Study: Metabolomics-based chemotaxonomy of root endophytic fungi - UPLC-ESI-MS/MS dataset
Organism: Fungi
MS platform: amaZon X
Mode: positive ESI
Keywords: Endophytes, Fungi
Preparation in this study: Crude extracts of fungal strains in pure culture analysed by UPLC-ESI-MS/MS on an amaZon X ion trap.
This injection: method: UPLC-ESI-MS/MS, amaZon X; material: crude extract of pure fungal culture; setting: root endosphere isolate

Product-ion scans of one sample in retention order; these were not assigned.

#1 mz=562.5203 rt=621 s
strong (>30%): 184.046
medium (5-30%): 545.413 544.333 543.304 526.237 185.063
weak (<5%): 503.106 410.258 405.103

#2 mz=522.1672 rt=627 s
strong (>30%): 505.269 504.305 184.076
medium (5-30%): 502.328 433.283

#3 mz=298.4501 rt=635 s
strong (>30%): 281.147 279.197
medium (5-30%): 288.709 284.834 283.303 282.186 280.083 278.217 268.212 263.147 261.032 251.207 250.805 227.022 215.021 211.147 202.991 183.144 168.053 167.116 157.989 149.022 137.085 110.990

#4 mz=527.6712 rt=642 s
strong (>30%): 509.421 491.441 271.229
medium (5-30%): 511.314 510.427 508.331 492.462 395.293 368.431 318.316 300.201 282.225 272.177 255.185 254.125 253.173 230.257 229.236 212.214

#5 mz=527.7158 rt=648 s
strong (>30%): 510.403 509.432 271.257 229.228
medium (5-30%): 512.475 511.348 508.272 492.415 491.408 415.136 395.326 393.279 318.289 300.259 295.147 272.156 264.119 254.217 253.156 212.188 183.079 171.103
weak (<5%): 481.253 480.279 282.281

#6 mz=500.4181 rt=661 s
strong (>30%): 483.314 482.384
medium (5-30%): 484.375 480.438 236.134

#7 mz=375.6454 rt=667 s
strong (>30%): 251.125 249.108
medium (5-30%): 305.122 291.115 278.150 277.126 263.173 250.154 248.121 225.117 223.110 211.077 209.111 195.088 157.096
weak (<5%): 235.082

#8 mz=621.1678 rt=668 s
strong (>30%): 619.282 500.348 499.353
medium (5-30%): 585.365 540.250 539.275 501.340 307.147

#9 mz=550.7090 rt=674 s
strong (>30%): 236.049
medium (5-30%): 532.356 504.387 294.087 238.072 237.066

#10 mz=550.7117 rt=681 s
strong (>30%): 377.256 236.078
medium (5-30%): 534.245 533.234 532.366 531.286 530.514 504.296 476.334 423.305 395.254 393.144 378.280 295.067 294.046 238.043 237.070 184.008 171.101
weak (<5%): 510.772 396.261

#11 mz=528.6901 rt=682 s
strong (>30%): 511.319 510.363
medium (5-30%): 512.379 509.385 494.286 273.047 255.066
weak (<5%): 500.433 473.279 272.132 172.126

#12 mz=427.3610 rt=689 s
strong (>30%): 409.265 407.264
medium (5-30%): 410.264 408.268 391.277 389.248 381.304 379.274 349.209 337.157 321.145 311.269 303.192 302.084 301.143 285.131 283.123 267.142
weak (<5%): 390.257 380.333 355.147 339.198 299.165 284.095 257.134 255.145 247.137 227.205

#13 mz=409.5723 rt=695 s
strong (>30%): 321.177 309.201 267.124 213.086
medium (5-30%): 392.258 391.226 322.167 310.188 307.095 303.221 295.182 291.156 268.092 266.161 265.179 263.139 251.138 249.110 227.110 223.150 214.097 209.142 195.104 185.143 171.108
weak (<5%): 293.151 279.143 261.115

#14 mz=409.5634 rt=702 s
strong (>30%): 391.255 339.161 335.102 321.191 268.105 267.127
medium (5-30%): 392.281 390.272 381.225 378.139 351.204 349.219 334.106 309.238 307.099 293.098 285.124 284.075 279.149 265.063 263.135 259.140 253.186 227.126 215.079 213.120 211.121 195.058

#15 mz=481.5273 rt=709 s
strong (>30%): 383.214 355.181
medium (5-30%): 465.238 464.246 463.289 462.260 372.164 356.206 283.109
weak (<5%): 371.180 357.261

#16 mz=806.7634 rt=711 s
strong (>30%): 646.202 645.227 545.199 384.180
medium (5-30%): 647.206 546.186 402.144 385.119 266.100

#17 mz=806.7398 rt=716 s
strong (>30%): 646.267 645.255 545.201 384.144
medium (5-30%): 647.225 546.187 395.286 385.137 266.084
weak (<5%): 402.176 284.012

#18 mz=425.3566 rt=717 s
strong (>30%): 407.253 406.224 405.261 389.284
medium (5-30%): 408.259 379.264 363.167 355.137 337.170 335.111 323.139 319.165 309.143 305.148 301.187 299.172 283.118 281.199 279.086 265.110 263.075 257.062 247.166 237.114 230.091 229.144 215.177 183.071

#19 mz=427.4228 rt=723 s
strong (>30%): 409.273
medium (5-30%): 410.259 392.281 391.296 382.323 381.263 339.167 311.224 285.168 283.133 267.108 257.213
weak (<5%): 363.276 349.242 321.185 301.129

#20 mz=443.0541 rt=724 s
strong (>30%): 425.282 424.273 423.269
medium (5-30%): 426.258 413.207 408.265 407.258 405.213 397.275 396.279 335.163 317.140 315.171 299.119 297.116 283.115 281.174 271.208 269.072 247.053 232.111 213.123 191.057 175.129
weak (<5%): 406.246 371.202 303.168 275.177

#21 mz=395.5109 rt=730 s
strong (>30%): 377.289 311.205 293.206 269.192 251.164
medium (5-30%): 378.259 337.245 335.267 325.188 312.197 307.193 297.257 294.270 283.244 271.152 270.209 265.158 253.206 241.132 227.093 215.150 211.182 199.085
weak (<5%): 321.214 279.132 255.162 252.136

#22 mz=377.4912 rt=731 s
strong (>30%): 293.170 253.145 251.142 197.100 171.093 159.097 157.134
medium (5-30%): 307.204 297.214 294.175 279.149 265.146 254.177 252.226 249.107 237.129 223.136 211.092 199.093 185.078 183.081 173.091 172.103 160.123 158.089 155.102 142.075 129.053

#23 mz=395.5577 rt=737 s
strong (>30%): 377.276 311.183 293.184 269.158
medium (5-30%): 378.260 326.247 325.226 312.144 308.204 307.184 297.163 294.182 283.159 271.175 270.145 253.115 251.145 241.147 185.132
weak (<5%): 279.246 265.133 252.183 227.138 223.137

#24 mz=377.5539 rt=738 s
strong (>30%): 171.083 159.090 157.099
medium (5-30%): 307.225 297.136 293.147 269.163 253.120 251.117 237.107 225.214 223.129 212.167 211.113 209.048 199.095 198.146 197.129 195.097 185.152 183.073 172.187 160.100 158.091 155.168 149.078 145.066 142.066

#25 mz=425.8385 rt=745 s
strong (>30%): 409.267 408.266 407.241
medium (5-30%): 406.234 397.193 391.276 389.280 381.303 379.348 339.190 327.199 325.183 323.160 315.024 302.183 301.118 300.257 299.213 285.074 283.113 273.149 267.166 255.132 231.065 227.083 191.093 189.037 173.097

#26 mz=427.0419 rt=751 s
strong (>30%): 409.268 285.143
medium (5-30%): 410.253 408.248 407.255 391.261 339.211 231.059
weak (<5%): 303.121 297.120 286.170

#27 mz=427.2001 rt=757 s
strong (>30%): 409.239
medium (5-30%): 410.276 408.271 407.314 391.276 339.184 301.201 299.188 285.167
weak (<5%): 381.292

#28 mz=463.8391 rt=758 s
strong (>30%): 355.181
medium (5-30%): 447.210 356.232
weak (<5%): 445.316

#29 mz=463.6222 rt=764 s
strong (>30%): 447.240
medium (5-30%): 446.241 445.232 420.204 356.193 355.235 338.223

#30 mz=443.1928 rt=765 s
strong (>30%): 409.281
medium (5-30%): 425.220 424.251 423.293 410.263 408.274 407.234 285.111 283.138 281.120
weak (<5%): 339.215
